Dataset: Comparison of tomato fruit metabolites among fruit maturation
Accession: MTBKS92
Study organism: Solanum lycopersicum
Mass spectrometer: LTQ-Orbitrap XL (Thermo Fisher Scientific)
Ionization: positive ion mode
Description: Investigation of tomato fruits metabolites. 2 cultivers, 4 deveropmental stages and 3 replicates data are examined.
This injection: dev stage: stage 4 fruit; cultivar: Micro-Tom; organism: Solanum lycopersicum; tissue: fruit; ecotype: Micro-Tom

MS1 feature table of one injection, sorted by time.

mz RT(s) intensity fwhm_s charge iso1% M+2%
138.512 1129 8.0e4 9 - - -
725.818 1129 7.7e4 8 2 87 -
632.842 1129 7.6e4 9 - - -
327.474 1129 5.6e4 22 - - -
930.909 1129 5.5e4 8 - - -
195.065 1129 5.2e4 48 - - -
642.785 1129 4.9e4 8 2 55 -
217.071 1129 4.8e4 15 - - -
208.097 1129 4.4e4 50 - - -
655.792 1129 4.2e4 11 2 59 -
577.718 1129 3.9e4 13 - - -
632.296 1130 1.2e5 9 2 72 -
428.856 1130 8.9e4 16 3 62 -
599.197 1130 6.1e4 11 - - -
327.469 1130 5.5e4 11 - - -
423.530 1130 5.0e4 8 - - -
223.060 1130 5.0e4 44 - - -
790.423 1130 4.7e4 8 - - -
189.736 1130 4.3e4 60 - - -
597.182 1132 1.4e5 11 1 36 -
614.208 1132 5.1e4 10 - - -
673.769 1132 4.9e4 13 - - -
526.322 1132 4.7e4 8 - - -
740.458 1132 4.6e4 9 - - -
619.260 1134 8.7e4 9 - - -
201.127 1134 8.0e4 9 - - -
890.384 1134 6.5e4 8 2 58 -
607.320 1134 5.5e4 9 2 77 -
199.177 1135 5.7e4 22 - - -
214.107 1135 5.3e4 93 - - -
517.134 1137 3.8e5 12 1 30 -
499.123 1137 1.7e5 12 1 31 -
534.160 1137 6.6e4 10 - - -
286.238 1137 4.0e4 12 - - -
111.044 1139 1.1e5 93 - - -
150.020 1139 5.5e4 91 - - -
224.055 1141 7.6e4 84 - - -
207.065 1141 7.5e4 47 - - -
251.034 1141 6.0e4 47 - - -
567.171 1141 5.9e4 9 - - -
223.118 1141 5.8e4 22 - - -
204.087 1142 3.2e5 22 - - -
238.071 1142 1.6e5 92 1 16 -
385.092 1142 9.8e4 21 - - -
128.042 1142 8.3e4 92 - - -
130.526 1142 8.0e4 47 - - -
414.045 1142 7.1e4 21 - - -
255.086 1142 6.0e4 47 - - -
255.106 1142 5.5e4 67 - - -
113.023 1142 4.9e4 97 - - -
188.092 1142 4.2e4 69 - - -
841.350 1144 2.9e5 10 1 46 11
696.250 1144 7.9e4 10 1 38 -
420.259 1144 4.4e4 22 - - -
506.223 1146 8.7e4 14 - - -
679.187 1146 7.8e4 12 1 35 -
271.081 1147 1.0e5 93 - - -
253.071 1147 9.7e4 93 - - -
696.213 1147 7.2e4 12 1 49 -
270.097 1147 6.0e4 49 - - -
289.071 1147 3.9e4 8 - - -
194.081 1149 2.9e5 26 - - -
126.055 1149 1.7e5 97 - - -
212.092 1149 1.4e5 48 - - -
129.055 1149 1.1e5 93 - - -
200.044 1149 8.3e4 24 - - -
180.066 1149 7.7e4 37 - - -
183.065 1149 6.8e4 98 - - -
210.076 1149 6.2e4 67 - - -
806.373 1149 6.0e4 12 2 86 -
770.432 1149 6.0e4 21 - - -
272.113 1149 5.0e4 54 - - -
104.071 1149 4.1e4 54 - - -
166.086 1151 1.5e5 22 - - -
146.081 1151 1.2e5 37 - - -
201.076 1151 9.4e4 97 - - -
918.506 1151 8.1e4 8 1 26 -
248.113 1151 8.1e4 24 - - -
454.228 1151 7.3e4 12 - - -
200.092 1151 6.4e4 24 - - -
199.176 1151 6.0e4 29 - - -
238.107 1151 5.9e4 22 - - -
237.076 1151 5.5e4 47 - - -
160.097 1151 5.1e4 37 - - -
178.086 1151 5.1e4 98 - - -
327.480 1151 5.1e4 14 - - -
206.081 1152 1.2e5 93 - - -
1003.272 1152 1.0e5 10 1 51 -
151.039 1152 5.7e4 34 - - -
598.249 1152 4.8e4 12 - - -
542.288 1152 4.7e4 12 - - -
841.219 1152 4.6e4 15 - - -
290.076 1152 4.5e4 27 - - -
175.060 1152 4.5e4 47 - - -
622.307 1154 1.2e5 18 2 68 -
494.260 1156 8.8e4 12 - - -
621.145 1156 5.5e4 10 - - -
839.335 1158 7.4e4 10 1 39 -
440.249 1158 5.7e4 13 - - -
298.285 1161 8.6e4 15 - - -
